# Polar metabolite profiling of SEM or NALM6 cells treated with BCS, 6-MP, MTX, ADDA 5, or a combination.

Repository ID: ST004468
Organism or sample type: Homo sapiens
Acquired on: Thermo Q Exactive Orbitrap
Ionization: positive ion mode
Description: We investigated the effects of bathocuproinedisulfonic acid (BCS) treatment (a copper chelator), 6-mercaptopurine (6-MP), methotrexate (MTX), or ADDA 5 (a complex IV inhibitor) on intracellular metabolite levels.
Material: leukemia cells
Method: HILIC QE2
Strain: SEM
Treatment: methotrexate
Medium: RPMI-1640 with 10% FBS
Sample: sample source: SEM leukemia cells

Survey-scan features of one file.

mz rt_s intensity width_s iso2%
275.134 513 3.4e5 12 -
147.040 513 3.2e5 9 -
265.055 513 2.2e5 6 -
160.024 513 2.0e5 19 -
313.103 513 1.5e5 75 -
164.055 514 1.4e6 15 -
142.050 514 1.2e6 16 -
231.097 514 1.1e6 19 -
246.061 514 1.0e6 13 -
265.103 514 9.8e5 7 -
277.103 514 8.1e5 21 -
140.034 514 7.9e5 19 -
305.097 514 7.6e5 21 -
216.087 514 6.8e5 21 -
158.045 514 5.7e5 21 -
218.066 514 5.6e5 21 -
333.092 514 5.4e5 13 -
397.074 514 5.4e5 13 -
176.055 514 5.3e5 16 -
239.139 514 5.2e5 21 -
158.154 514 5.1e5 28 -
291.051 514 4.9e5 6 -
292.113 514 4.8e5 7 -
415.080 514 4.8e5 21 -
337.087 514 4.6e5 15 -
153.066 514 4.5e5 21 -
239.066 514 4.4e5 21 -
407.020 514 4.3e5 12 -
273.071 514 4.2e5 19 -
205.082 514 4.2e5 22 -
112.039 514 4.1e5 29 -
320.097 514 4.1e5 21 -
270.060 514 4.1e5 12 -
319.113 514 3.9e5 19 -
126.055 514 3.8e5 24 -
243.061 514 3.6e5 15 -
147.076 514 3.5e5 22 -
212.055 514 3.4e5 25 -
349.076 514 3.4e5 10 -
335.108 514 3.1e5 31 -
291.082 514 3.0e5 19 -
324.092 514 3.0e5 21 -
100.039 514 2.9e5 22 -
359.039 514 2.8e5 19 -
401.214 514 2.8e5 13 -
380.118 514 2.7e5 18 -
346.124 514 2.6e5 18 -
362.108 514 2.6e5 31 -
285.071 514 2.5e5 22 -
284.097 514 2.4e5 18 -
155.034 514 2.4e5 26 -
273.058 514 2.2e5 12 -
332.060 514 2.2e5 13 -
329.097 514 2.2e5 19 -
173.045 514 2.2e5 19 -
72.044 514 2.2e5 31 -
110.024 514 2.1e5 19 -
279.090 514 2.1e5 21 -
563.110 514 2.0e5 9 -
361.075 514 2.0e5 12 -
302.098 514 2.0e5 22 -
231.061 514 2.0e5 18 -
245.113 514 2.0e5 13 -
343.113 514 1.9e5 18 -
139.988 514 1.7e5 44 -
336.073 514 1.7e5 6 -
337.076 514 1.7e5 7 -
244.092 514 1.7e5 19 -
272.087 514 1.6e5 32 -
183.040 514 1.6e5 13 -
163.071 514 1.6e5 16 -
389.118 514 1.5e5 18 -
135.055 514 1.5e5 18 -
103.039 514 1.5e5 26 -
117.018 514 1.4e5 9 -
208.082 516 1.3e6 19 -
171.113 516 1.3e6 21 -
206.102 516 1.2e6 21 -
130.050 516 1.2e6 19 -
264.071 516 1.0e6 18 -
202.071 516 1.0e6 19 -
288.070 516 9.6e5 18 -
318.081 516 9.4e5 13 -
255.060 516 7.0e5 15 -
258.060 516 6.6e5 21 -
291.068 516 6.6e5 12 -
183.076 516 6.2e5 15 -
316.064 516 6.0e5 13 -
306.081 516 5.7e5 21 -
321.092 516 5.6e5 19 -
272.040 516 5.4e5 9 -
401.069 516 5.0e5 13 -
337.030 516 4.9e5 12 -
345.042 516 4.3e5 12 -
280.102 516 4.1e5 22 -
234.061 516 4.0e5 19 -
344.058 516 4.0e5 18 -
314.084 516 3.8e5 10 -
186.040 516 3.8e5 16 -
292.066 516 3.5e5 15 -
166.090 516 3.4e5 16 -
433.091 516 3.4e5 35 -
372.139 516 3.4e5 15 -
286.055 516 3.2e5 22 -
352.087 516 3.2e5 15 -
308.097 516 3.2e5 21 -
113.023 516 3.1e5 22 -
378.102 516 3.1e5 26 -
334.076 516 3.1e5 12 -
319.020 516 3.0e5 15 -
228.062 516 2.9e5 9 -
234.076 516 2.9e5 9 -
229.043 516 2.7e5 7 -
167.034 516 2.7e5 19 -
274.054 516 2.7e5 13 -
301.053 516 2.6e5 18 -
180.050 516 2.5e5 7 -
196.073 516 2.4e5 15 -
350.108 516 2.1e5 37 -
346.057 516 2.1e5 10 -
256.263 516 2.1e5 21 -
244.043 516 2.0e5 16 -
271.043 516 2.0e5 28 -
297.069 516 2.0e5 10 -
361.123 516 1.9e5 28 -
282.082 516 1.9e5 28 -
379.087 516 1.7e5 7 -
339.102 516 1.7e5 22 -
406.133 516 1.6e5 10 -
359.058 516 1.5e5 9 -
145.061 516 1.4e5 13 -
344.097 516 1.4e5 12 -
349.087 516 1.4e5 12 -
143.056 517 8.8e5 12 -
469.039 517 6.8e5 7 -
464.084 517 6.5e5 7 -
85.028 517 2.7e5 28 -
233.027 517 2.1e5 9 -
663.452 517 2.0e5 28 -
165.066 517 1.7e5 35 -
360.092 517 1.6e5 12 -
125.023 517 1.4e5 12 -
390.102 517 1.4e5 12 -
106.086 518 4.9e5 15 -
118.050 518 4.6e5 15 -
347.058 520 8.6e5 12 -
175.071 520 8.3e5 13 -
129.018 520 7.9e5 12 -
347.041 520 2.8e5 7 -
329.048 520 1.8e5 10 -
266.087 521 1.4e6 15 -
268.102 521 1.4e6 15 -
209.077 521 1.3e6 22 -
177.043 521 1.3e6 7 -
179.041 521 1.3e6 7 -
342.044 521 1.2e6 7 -
274.092 521 1.2e6 10 -
285.046 521 1.1e6 7 -
226.180 521 8.5e5 21 -
162.040 521 7.6e5 21 -
289.054 521 7.0e5 19 -
307.065 521 6.9e5 12 -
184.024 521 6.8e5 7 -
283.049 521 6.1e5 7 -
287.043 521 5.3e5 9 -
157.013 521 5.2e5 10 -
396.113 521 5.1e5 7 -
144.029 521 4.9e5 15 -
227.066 521 4.9e5 15 -
181.038 521 4.6e5 10 -
200.056 521 4.5e5 18 -
375.091 521 4.3e5 13 -
189.051 521 4.0e5 16 -
389.055 521 3.7e5 6 -
392.118 521 3.6e5 19 -
342.102 521 3.6e5 7 -
228.050 521 3.6e5 15 -
244.190 521 3.4e5 34 -
221.113 521 3.1e5 32 -
338.341 521 3.1e5 15 -
182.045 521 3.1e5 21 -
139.003 521 2.9e5 7 -
300.070 521 2.9e5 16 -
354.102 521 2.9e5 21 -
369.023 521 2.7e5 7 -
332.146 521 2.6e5 9 -
407.081 521 2.6e5 19 -
172.024 521 2.4e5 24 -
222.061 521 2.3e5 21 -
240.050 521 2.3e5 28 -
260.087 521 2.2e5 13 -
138.019 521 2.2e5 16 -
124.039 521 2.1e5 26 -
277.199 521 2.1e5 51 -
317.048 521 1.9e5 7 -
237.108 521 1.9e5 21 -
176.092 521 1.9e5 24 -
316.102 521 1.8e5 10 -
321.129 521 1.8e5 22 -
178.123 521 1.5e5 22 -
